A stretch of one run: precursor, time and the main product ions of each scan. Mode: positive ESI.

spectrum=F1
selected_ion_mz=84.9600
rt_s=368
#mass/charge|rel. int.
56.966|1.000
67.017|0.247
67.055|0.080
69.034|0.049
84.960|0.362
END

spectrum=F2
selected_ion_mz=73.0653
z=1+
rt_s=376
#mass/charge|rel. int.
54.920|0.154
55.055|0.812
70.574|0.147
73.065|1.000
END

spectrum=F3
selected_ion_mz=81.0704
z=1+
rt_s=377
#mass/charge|rel. int.
56.965|0.056
79.055|0.578
81.070|1.000
END

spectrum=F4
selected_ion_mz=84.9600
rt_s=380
#mass/charge|rel. int.
56.966|1.000
67.017|0.242
67.055|0.131
84.960|0.331
END

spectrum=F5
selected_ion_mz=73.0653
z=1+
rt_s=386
#mass/charge|rel. int.
52.567|0.057
55.055|0.605
56.050|0.087
60.264|0.078
66.475|0.065
66.765|0.065
73.065|1.000
END

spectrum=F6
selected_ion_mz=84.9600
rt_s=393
#mass/charge|rel. int.
56.965|1.000
67.017|0.141
67.055|0.123
72.039|0.061
84.960|0.387
END

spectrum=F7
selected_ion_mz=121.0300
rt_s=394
#mass/charge|rel. int.
56.965|0.042
59.050|0.040
79.055|0.046
84.960|1.000
93.070|0.106
102.970|0.066
104.009|0.042
121.028|0.068
END

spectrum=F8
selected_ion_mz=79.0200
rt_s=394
#mass/charge|rel. int.
51.515|0.092
56.966|0.921
61.011|0.140
63.998|0.757
79.022|1.000
END

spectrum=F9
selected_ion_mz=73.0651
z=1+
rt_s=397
#mass/charge|rel. int.
50.363|0.067
55.055|0.560
63.433|0.076
73.065|1.000
END

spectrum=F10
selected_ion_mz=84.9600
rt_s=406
#mass/charge|rel. int.
56.016|0.088
56.966|1.000
67.017|0.452
67.055|0.145
84.960|0.508
END

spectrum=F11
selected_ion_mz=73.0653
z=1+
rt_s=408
#mass/charge|rel. int.
51.495|0.059
52.312|0.054
55.055|0.685
56.050|0.070
60.261|0.075
73.065|1.000
END

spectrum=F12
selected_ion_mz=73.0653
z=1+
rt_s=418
#mass/charge|rel. int.
50.510|0.073
53.642|0.072
53.716|0.080
55.055|0.705
56.050|0.105
64.031|0.080
64.573|0.089
69.191|0.086
73.065|1.000
END

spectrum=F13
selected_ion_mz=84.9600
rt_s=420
#mass/charge|rel. int.
56.965|1.000
66.055|0.105
67.017|0.239
67.055|0.185
84.960|0.240
END

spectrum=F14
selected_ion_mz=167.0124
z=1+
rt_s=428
#mass/charge|rel. int.
73.065|0.143
84.960|1.000
89.060|0.044
102.971|0.065
107.086|0.050
111.020|0.060
125.986|0.051
149.023|0.221
149.044|0.042
END

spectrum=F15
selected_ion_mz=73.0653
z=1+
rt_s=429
#mass/charge|rel. int.
50.134|0.064
50.637|0.065
55.055|0.528
56.050|0.103
73.065|1.000
END

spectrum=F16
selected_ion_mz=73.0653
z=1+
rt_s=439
#mass/charge|rel. int.
55.055|0.686
56.050|0.168
60.263|0.082
73.065|1.000
END

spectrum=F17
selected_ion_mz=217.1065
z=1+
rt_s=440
#mass/charge|rel. int.
69.070|1.000
89.060|0.189
101.060|0.123
111.044|0.492
111.117|0.630
129.070|0.132
155.070|0.924
173.081|0.895
176.984|0.124
217.105|0.806
END

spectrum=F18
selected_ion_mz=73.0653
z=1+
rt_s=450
#mass/charge|rel. int.
53.417|0.120
55.055|0.194
56.050|0.201
59.753|0.088
67.476|0.085
73.065|1.000
END

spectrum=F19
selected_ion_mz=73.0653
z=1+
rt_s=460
#mass/charge|rel. int.
53.003|0.101
55.055|0.447
56.050|0.179
58.366|0.073
61.009|0.072
65.044|0.080
65.485|0.078
73.065|1.000
END

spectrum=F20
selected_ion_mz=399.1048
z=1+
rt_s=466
#mass/charge|rel. int.
114.092|0.046
149.024|0.116
179.070|1.000
180.074|0.144
205.086|0.048
227.165|0.066
279.158|0.062
361.148|0.062
383.130|0.458
399.106|0.049
END

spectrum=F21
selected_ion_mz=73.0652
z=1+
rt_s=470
#mass/charge|rel. int.
52.142|0.063
55.055|0.469
55.622|0.062
56.050|0.177
56.752|0.062
57.034|0.085
61.789|0.079
65.310|0.073
71.170|0.069
73.065|1.000
END

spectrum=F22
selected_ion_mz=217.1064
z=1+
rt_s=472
#mass/charge|rel. int.
55.055|0.114
69.070|0.759
83.050|0.204
89.060|0.131
101.060|0.166
111.044|0.496
111.117|0.532
155.070|0.915
173.081|0.846
217.105|1.000
END

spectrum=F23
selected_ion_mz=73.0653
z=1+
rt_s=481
#mass/charge|rel. int.
55.055|0.111
55.436|0.096
56.048|0.103
56.050|0.125
57.070|0.106
58.259|0.113
68.262|0.097
70.686|0.137
73.065|1.000
END

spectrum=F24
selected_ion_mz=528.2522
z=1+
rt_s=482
#mass/charge|rel. int.
127.032|0.985
181.049|0.187
184.090|0.686
185.098|1.000
186.105|0.792
207.112|0.248
241.085|0.130
243.101|0.822
299.163|0.954
300.167|0.136
END

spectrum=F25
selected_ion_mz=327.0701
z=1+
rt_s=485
#mass/charge|rel. int.
59.050|0.057
98.984|0.414
137.023|0.125
189.018|0.317
207.029|1.000
208.032|0.086
END

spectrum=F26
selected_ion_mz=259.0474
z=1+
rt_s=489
#mass/charge|rel. int.
67.055|0.074
91.055|0.082
93.070|0.123
95.086|0.139
101.060|0.114
141.002|0.106
150.008|0.136
186.062|0.117
195.960|0.094
259.046|1.000
END

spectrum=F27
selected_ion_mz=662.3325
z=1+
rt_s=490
#mass/charge|rel. int.
121.065|1.000
203.117|0.241
219.113|0.040
220.120|0.067
237.066|0.041
324.182|0.098
341.185|0.571
342.189|0.048
END

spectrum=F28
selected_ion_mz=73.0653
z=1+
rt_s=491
#mass/charge|rel. int.
55.055|0.192
55.118|0.127
55.534|0.125
55.674|0.110
56.050|0.152
57.776|0.142
73.065|1.000
END

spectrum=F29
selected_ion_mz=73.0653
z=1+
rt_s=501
#mass/charge|rel. int.
50.638|0.109
56.050|0.192
62.686|0.116
66.840|0.118
73.065|1.000
END

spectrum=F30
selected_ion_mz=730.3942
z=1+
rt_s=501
#mass/charge|rel. int.
121.065|1.000
203.117|0.218
220.120|0.062
322.153|0.049
323.173|0.042
324.182|0.093
341.184|0.505
342.187|0.059
END

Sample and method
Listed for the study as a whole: Bacteria, Fungi
MS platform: Q Exactive Plus
Material: building material coupon swab
Setting: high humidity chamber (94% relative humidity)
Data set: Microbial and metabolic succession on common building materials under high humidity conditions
